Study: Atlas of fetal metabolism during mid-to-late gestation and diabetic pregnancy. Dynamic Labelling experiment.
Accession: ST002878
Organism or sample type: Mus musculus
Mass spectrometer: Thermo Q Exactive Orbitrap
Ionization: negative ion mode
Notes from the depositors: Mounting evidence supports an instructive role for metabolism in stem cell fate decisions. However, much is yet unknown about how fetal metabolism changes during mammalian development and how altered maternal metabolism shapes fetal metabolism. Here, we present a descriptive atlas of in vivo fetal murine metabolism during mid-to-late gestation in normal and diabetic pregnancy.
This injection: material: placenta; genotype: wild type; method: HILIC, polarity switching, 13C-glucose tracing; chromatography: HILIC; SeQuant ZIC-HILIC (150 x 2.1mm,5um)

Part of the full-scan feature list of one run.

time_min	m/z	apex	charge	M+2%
11.60	214.938	1.6e4	-	-
11.60	376.860	1.5e4	-	-
11.60	272.018	1.5e4	-	-
11.60	414.874	1.5e4	-	-
11.60	218.910	1.5e4	-	-
11.60	408.900	1.2e4	-	-
11.60	96.987	1.2e4	-	-
11.60	200.899	1.2e4	-	-
11.60	321.895	1.1e4	-	-
11.60	395.867	9.8e3	-	-
11.60	220.886	8.9e3	-	-
11.66	579.025	2.0e5	1	20
11.66	258.920	2.0e5	-	-
11.66	314.885	7.5e4	-	-
11.66	146.044	6.0e4	-	-
11.66	585.045	5.8e4	-	-
11.66	257.924	5.4e4	-	-
11.66	601.007	4.5e4	-	-
11.66	582.035	4.4e4	-	-
11.66	414.843	2.7e4	-	-
11.66	297.916	2.5e4	-	-
11.66	411.088	2.3e4	-	-
11.66	281.902	1.6e4	-	-
11.66	315.885	1.3e4	-	-
11.72	467.139	1.7e4	-	-
11.72	354.877	1.5e4	-	-
11.72	71.012	1.3e4	-	-
11.72	114.935	1.2e4	-	-
11.72	332.896	1.0e4	-	-
11.77	367.109	5.9e4	-	-
11.77	246.991	4.3e4	-	-
11.77	457.601	3.8e4	-	-
11.77	159.065	2.2e4	-	-
11.77	145.013	1.7e4	-	-
11.83	345.127	2.2e5	1	-
11.83	519.045	1.1e5	-	-
11.83	244.166	7.9e4	-	-
11.83	541.027	6.5e4	-	-
11.83	421.122	4.4e4	-	-
11.83	443.104	4.0e4	-	-
